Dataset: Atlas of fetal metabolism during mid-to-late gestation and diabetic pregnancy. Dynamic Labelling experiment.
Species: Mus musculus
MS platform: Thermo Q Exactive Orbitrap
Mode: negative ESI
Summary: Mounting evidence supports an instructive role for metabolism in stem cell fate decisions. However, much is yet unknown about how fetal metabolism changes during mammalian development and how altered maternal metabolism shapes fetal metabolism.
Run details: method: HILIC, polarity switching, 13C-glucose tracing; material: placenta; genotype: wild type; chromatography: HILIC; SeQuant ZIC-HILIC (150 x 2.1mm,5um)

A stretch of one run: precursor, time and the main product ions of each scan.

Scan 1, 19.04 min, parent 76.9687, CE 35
# M/Z | INTENSITY
76.9686 | 100
58.9705 | 1
59.9658 | 1

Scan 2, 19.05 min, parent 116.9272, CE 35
# M/Z | INTENSITY
116.9271 | 100
99.9243 | 19
73.0281 | 7
60.9916 | 2
76.9689 | 1
82.0421 | 1
104.0302 | 1

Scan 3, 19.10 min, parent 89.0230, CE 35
# M/Z | INTENSITY
89.0230 | 100
73.0100 | 7
82.8914 | 4

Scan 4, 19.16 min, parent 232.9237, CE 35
# M/Z | INTENSITY
214.9255 | 100
232.9222 | 67
214.9108 | 54
119.0546 | 3

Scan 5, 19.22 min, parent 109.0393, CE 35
# M/Z | INTENSITY
87.2537 | 100
76.7012 | 97
52.8883 | 92

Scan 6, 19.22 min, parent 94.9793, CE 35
# M/Z | INTENSITY
76.9686 | 100
94.9793 | 56
58.9705 | 1

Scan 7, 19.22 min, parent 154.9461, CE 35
# M/Z | INTENSITY
154.9459 | 100
76.9688 | 2
136.9480 | 2
136.9357 | 1

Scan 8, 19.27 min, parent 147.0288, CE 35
# M/Z | INTENSITY
147.0290 | 100
84.9770 | 49
57.0390 | 39

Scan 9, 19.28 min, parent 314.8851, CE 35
# M/Z | INTENSITY
314.8849 | 100
296.8745 | 88
274.8923 | 12
296.9011 | 2
168.1906 | 1

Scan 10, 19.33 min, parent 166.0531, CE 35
# M/Z | INTENSITY
166.0530 | 100
79.9559 | 35
80.9638 | 3

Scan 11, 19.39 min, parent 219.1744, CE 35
# M/Z | INTENSITY
219.1745 | 100
112.5515 | 1

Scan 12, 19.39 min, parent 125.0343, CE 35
# M/Z | INTENSITY
125.0341 | 100
92.7315 | 30
56.4760 | 22
53.4059 | 22
61.1129 | 22

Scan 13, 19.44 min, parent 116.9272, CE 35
# M/Z | INTENSITY
116.9272 | 100
99.9245 | 22
73.0281 | 3
60.9917 | 1

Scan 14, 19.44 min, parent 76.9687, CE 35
# M/Z | INTENSITY
76.9686 | 100
58.9705 | 2
59.9658 | 1

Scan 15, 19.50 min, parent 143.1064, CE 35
# M/Z | INTENSITY
143.1064 | 100
99.0435 | 7
78.9521 | 3
57.0602 | 2

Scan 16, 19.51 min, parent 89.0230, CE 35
# M/Z | INTENSITY
89.0230 | 100
73.0101 | 4
87.0074 | 4
69.0673 | 3
61.0709 | 3
70.9197 | 3
65.0617 | 3

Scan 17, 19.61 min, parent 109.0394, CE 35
# M/Z | INTENSITY
102.9447 | 100
99.7857 | 82
65.8844 | 77
82.6598 | 71
55.1858 | 64
56.8527 | 61
57.2759 | 59

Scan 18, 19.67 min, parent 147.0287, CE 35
# M/Z | INTENSITY
147.0279 | 100
85.0286 | 80
87.0074 | 67
116.1289 | 48
61.9460 | 43
62.0116 | 36

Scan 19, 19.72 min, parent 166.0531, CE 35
# M/Z | INTENSITY
166.0531 | 100
79.9559 | 34
80.9639 | 3

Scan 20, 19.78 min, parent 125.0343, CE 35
# M/Z | INTENSITY
125.0344 | 100
81.3083 | 28
88.6199 | 27
62.7130 | 21
66.9802 | 21
66.5103 | 21
67.6986 | 20
59.5892 | 20
57.0963 | 20
62.9324 | 19
51.5671 | 18

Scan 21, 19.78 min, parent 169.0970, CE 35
# M/Z | INTENSITY
169.0972 | 100
125.0959 | 7
71.0124 | 4
151.1104 | 4

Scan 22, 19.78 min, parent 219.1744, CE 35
# M/Z | INTENSITY
219.1745 | 100
168.8613 | 1

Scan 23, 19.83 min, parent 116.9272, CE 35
# M/Z | INTENSITY
116.9271 | 100
99.9244 | 19
73.0281 | 3
60.9919 | 1
99.0073 | 1

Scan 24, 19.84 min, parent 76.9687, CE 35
# M/Z | INTENSITY
76.9686 | 100
58.9705 | 2
59.9659 | 1

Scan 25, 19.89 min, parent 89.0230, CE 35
# M/Z | INTENSITY
89.0230 | 100
53.9760 | 4
82.7219 | 3
86.8075 | 3

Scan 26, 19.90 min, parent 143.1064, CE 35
# M/Z | INTENSITY
143.1064 | 100
99.0438 | 6
103.0092 | 4
64.8938 | 2

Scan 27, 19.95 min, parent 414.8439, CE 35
# M/Z | INTENSITY
414.8450 | 100
385.0656 | 4
275.9139 | 4
126.0260 | 4
60.9169 | 3

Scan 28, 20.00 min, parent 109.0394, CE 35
# M/Z | INTENSITY
83.5449 | 100
81.0203 | 97
77.7920 | 95

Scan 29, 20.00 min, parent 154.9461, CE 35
# M/Z | INTENSITY
154.9459 | 100
136.9477 | 2
76.9685 | 1
136.9897 | 1

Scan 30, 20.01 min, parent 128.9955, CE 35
# M/Z | INTENSITY
128.9957 | 100
68.9943 | 62
58.9925 | 62
85.0280 | 6

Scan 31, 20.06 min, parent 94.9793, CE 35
# M/Z | INTENSITY
76.9686 | 100
94.9793 | 56
58.9705 | 2

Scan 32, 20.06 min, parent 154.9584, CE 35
# M/Z | INTENSITY
154.9584 | 100
136.9480 | 2
76.9685 | 1
137.9556 | 1

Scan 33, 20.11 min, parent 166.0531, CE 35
# M/Z | INTENSITY
166.0530 | 100
79.9559 | 35
80.9637 | 3

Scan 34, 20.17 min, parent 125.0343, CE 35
# M/Z | INTENSITY
125.0343 | 100
83.0494 | 26
67.0288 | 24
76.0790 | 23
58.9140 | 22

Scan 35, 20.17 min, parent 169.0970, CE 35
# M/Z | INTENSITY
169.0972 | 100
71.0124 | 9
125.0959 | 6
56.9382 | 2
76.9511 | 2

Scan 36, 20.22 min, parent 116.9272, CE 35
# M/Z | INTENSITY
116.9271 | 100
99.9244 | 20
73.0281 | 4
60.9916 | 1

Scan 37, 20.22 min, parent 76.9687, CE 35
# M/Z | INTENSITY
76.9686 | 100
58.9705 | 1
59.9659 | 1

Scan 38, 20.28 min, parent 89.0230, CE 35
# M/Z | INTENSITY
89.0230 | 100
68.2382 | 4
71.8515 | 3
52.4541 | 3
58.0979 | 3

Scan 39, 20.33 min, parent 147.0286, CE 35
# M/Z | INTENSITY
147.0283 | 100
87.0074 | 84
85.0281 | 71
126.8342 | 55
91.9419 | 51
55.9291 | 44

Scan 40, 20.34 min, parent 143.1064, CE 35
# M/Z | INTENSITY
143.1063 | 100
99.0440 | 5
50.2074 | 3
60.6763 | 3
64.1658 | 3
75.7507 | 3
60.1165 | 2

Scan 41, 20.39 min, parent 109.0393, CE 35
# M/Z | INTENSITY
83.0487 | 100
81.0220 | 90
72.4326 | 89
85.9756 | 87
73.3895 | 83

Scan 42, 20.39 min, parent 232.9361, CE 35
# M/Z | INTENSITY
214.9283 | 100
214.9100 | 26

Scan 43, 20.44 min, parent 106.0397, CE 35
# M/Z | INTENSITY
106.0397 | 100
65.0131 | 13
64.0179 | 6

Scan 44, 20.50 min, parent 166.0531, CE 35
# M/Z | INTENSITY
166.0531 | 100
79.9559 | 36
80.9638 | 3

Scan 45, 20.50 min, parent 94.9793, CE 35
# M/Z | INTENSITY
76.9686 | 100
94.9793 | 59
58.9705 | 2

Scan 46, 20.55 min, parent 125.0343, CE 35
# M/Z | INTENSITY
125.0344 | 100
120.9555 | 31
90.9734 | 27

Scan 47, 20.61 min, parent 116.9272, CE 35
# M/Z | INTENSITY
116.9271 | 100
99.9244 | 20
73.0280 | 4
60.9917 | 1

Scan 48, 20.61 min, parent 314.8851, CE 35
# M/Z | INTENSITY
314.8846 | 100
296.8744 | 93
274.8921 | 13
296.8401 | 3
256.8709 | 2
278.8643 | 2
76.9004 | 1

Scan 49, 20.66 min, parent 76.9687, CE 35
# M/Z | INTENSITY
76.9686 | 100
58.9705 | 2
59.9659 | 1

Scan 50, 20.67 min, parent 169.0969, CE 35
# M/Z | INTENSITY
169.0971 | 100
125.0954 | 8
71.0124 | 5
121.8501 | 3
82.0286 | 3
88.0014 | 3

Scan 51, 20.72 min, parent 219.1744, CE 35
# M/Z | INTENSITY
219.1745 | 100
132.8557 | 1
129.1532 | 1
61.9373 | 1
68.9427 | 1
59.9278 | 1
57.0577 | 1

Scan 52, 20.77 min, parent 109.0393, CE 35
# M/Z | INTENSITY
91.1856 | 100
86.4556 | 97
68.0130 | 97
83.1895 | 96
71.3523 | 89
73.5303 | 86
86.0890 | 85
54.6650 | 77
71.7517 | 74
56.1038 | 71

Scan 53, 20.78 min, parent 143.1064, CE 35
# M/Z | INTENSITY
143.1063 | 100
78.9983 | 5
99.0437 | 4
80.8868 | 2
68.0130 | 2

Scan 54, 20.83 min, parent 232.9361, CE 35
# M/Z | INTENSITY
214.9277 | 100
185.7982 | 2

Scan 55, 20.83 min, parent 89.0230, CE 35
# M/Z | INTENSITY
89.0230 | 100
69.3263 | 5
78.1223 | 4
82.9744 | 4

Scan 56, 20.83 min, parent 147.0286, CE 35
# M/Z | INTENSITY
147.0280 | 100
87.0072 | 77
83.8767 | 46

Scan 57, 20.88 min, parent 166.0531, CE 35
# M/Z | INTENSITY
166.0530 | 100
79.9559 | 36
80.9637 | 3

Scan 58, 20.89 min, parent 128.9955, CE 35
# M/Z | INTENSITY
128.9955 | 100
58.9925 | 81
68.9943 | 61
85.0281 | 9
97.8837 | 4

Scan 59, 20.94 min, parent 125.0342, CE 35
# M/Z | INTENSITY
125.0343 | 100
104.9077 | 27
60.9572 | 22
97.0644 | 22
57.9531 | 20
67.0287 | 20
70.0282 | 17

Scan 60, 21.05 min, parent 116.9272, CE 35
# M/Z | INTENSITY
116.9271 | 100
99.9244 | 21
73.0281 | 5
60.9917 | 1
83.0015 | 1
112.1071 | 1

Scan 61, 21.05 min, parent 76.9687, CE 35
# M/Z | INTENSITY
76.9686 | 100
58.9705 | 2
59.9658 | 1

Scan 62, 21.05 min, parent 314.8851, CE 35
# M/Z | INTENSITY
314.8848 | 100
296.8741 | 97
274.8917 | 9
70.0157 | 2

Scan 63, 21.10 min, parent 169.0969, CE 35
# M/Z | INTENSITY
169.0970 | 100
71.0125 | 6
125.0960 | 3
80.0450 | 3
98.9934 | 2
75.9739 | 2

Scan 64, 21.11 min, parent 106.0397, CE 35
# M/Z | INTENSITY
106.0397 | 100
65.0131 | 11
64.0179 | 9

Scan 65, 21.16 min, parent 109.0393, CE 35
# M/Z | INTENSITY
91.1858 | 100
91.2751 | 93
66.3889 | 92
82.7287 | 92
59.0682 | 92
89.1534 | 85
59.9584 | 83
58.3206 | 82
59.3404 | 81
78.5825 | 81

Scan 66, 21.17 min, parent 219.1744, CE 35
# M/Z | INTENSITY
219.1745 | 100
128.4180 | 1

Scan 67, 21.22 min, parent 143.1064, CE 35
# M/Z | INTENSITY
143.1064 | 100
99.0440 | 5
83.0484 | 3

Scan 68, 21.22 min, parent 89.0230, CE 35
# M/Z | INTENSITY
89.0230 | 100
73.0099 | 7
78.6280 | 6
70.5331 | 4
77.8680 | 4
51.4894 | 4

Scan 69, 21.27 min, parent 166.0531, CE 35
# M/Z | INTENSITY
166.0531 | 100
79.9559 | 35
80.9638 | 3

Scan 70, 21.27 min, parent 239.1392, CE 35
# M/Z | INTENSITY
126.0913 | 100
239.1397 | 38
223.0274 | 26
85.0643 | 6
69.0831 | 5

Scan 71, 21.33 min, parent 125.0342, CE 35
# M/Z | INTENSITY
125.0344 | 100
64.7142 | 18
55.7601 | 14

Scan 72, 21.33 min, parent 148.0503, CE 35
# M/Z | INTENSITY
94.2031 | 100
112.9305 | 97
107.4915 | 97
137.1384 | 95

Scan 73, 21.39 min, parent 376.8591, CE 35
# M/Z | INTENSITY
376.8597 | 100
336.8680 | 36
166.0536 | 24
242.2474 | 13
248.0463 | 11
82.9459 | 10
61.9435 | 9

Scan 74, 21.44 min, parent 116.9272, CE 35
# M/Z | INTENSITY
116.9272 | 100
99.9244 | 20
73.0282 | 4
60.9917 | 1
72.9682 | 1
71.0484 | 1

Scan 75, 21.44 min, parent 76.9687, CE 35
# M/Z | INTENSITY
76.9687 | 100
58.9705 | 2
59.9659 | 1

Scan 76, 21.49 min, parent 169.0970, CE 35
# M/Z | INTENSITY
169.0971 | 100
125.0957 | 7
71.0124 | 5
101.0993 | 3
68.0126 | 2

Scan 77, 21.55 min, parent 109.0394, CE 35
# M/Z | INTENSITY
68.0129 | 100
91.1828 | 59
63.0738 | 59
81.7985 | 56
67.2719 | 48
50.0970 | 47

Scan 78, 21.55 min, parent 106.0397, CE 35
# M/Z | INTENSITY
106.0397 | 100
65.0131 | 13
64.0179 | 10
104.1311 | 4
62.9461 | 4
51.9245 | 4

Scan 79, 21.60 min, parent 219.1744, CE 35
# M/Z | INTENSITY
219.1745 | 100
116.0227 | 1
104.8729 | 1

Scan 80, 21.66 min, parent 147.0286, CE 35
# M/Z | INTENSITY
147.0282 | 100
87.0075 | 72
109.0468 | 33
120.0406 | 33

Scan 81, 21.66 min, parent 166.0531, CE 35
# M/Z | INTENSITY
166.0531 | 100
79.9559 | 35
80.9638 | 3

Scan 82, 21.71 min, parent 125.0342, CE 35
# M/Z | INTENSITY
125.0339 | 100
67.0285 | 17

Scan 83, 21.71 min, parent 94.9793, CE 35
# M/Z | INTENSITY
76.9686 | 100
94.9793 | 59
58.9706 | 2

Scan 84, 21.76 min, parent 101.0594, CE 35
# M/Z | INTENSITY
101.0594 | 100
56.9944 | 6
60.9917 | 4
98.3005 | 1
60.4804 | 1

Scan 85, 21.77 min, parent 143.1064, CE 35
# M/Z | INTENSITY
143.1064 | 100
99.0439 | 7
99.0803 | 3
111.0135 | 3
78.9986 | 3

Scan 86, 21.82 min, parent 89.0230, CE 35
# M/Z | INTENSITY
89.0230 | 100
84.9902 | 5
73.0103 | 4

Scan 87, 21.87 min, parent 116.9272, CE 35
# M/Z | INTENSITY
116.9271 | 100
99.9244 | 21
73.0280 | 7
60.9917 | 2
72.9684 | 1
99.0075 | 1
59.0128 | 1

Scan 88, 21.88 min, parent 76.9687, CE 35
# M/Z | INTENSITY
76.9686 | 100
58.9706 | 2
59.9659 | 1

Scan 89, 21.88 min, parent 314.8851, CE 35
# M/Z | INTENSITY
314.8846 | 100
296.8742 | 96
274.8920 | 9
74.9199 | 1

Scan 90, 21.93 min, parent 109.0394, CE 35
# M/Z | INTENSITY
68.0127 | 100
91.1860 | 69
84.5762 | 40
87.4237 | 35
58.7856 | 35
63.6856 | 33
62.2095 | 33
50.5065 | 30
79.3709 | 30
53.4744 | 28

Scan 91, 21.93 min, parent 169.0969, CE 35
# M/Z | INTENSITY
169.0972 | 100
71.0123 | 10
125.0957 | 8
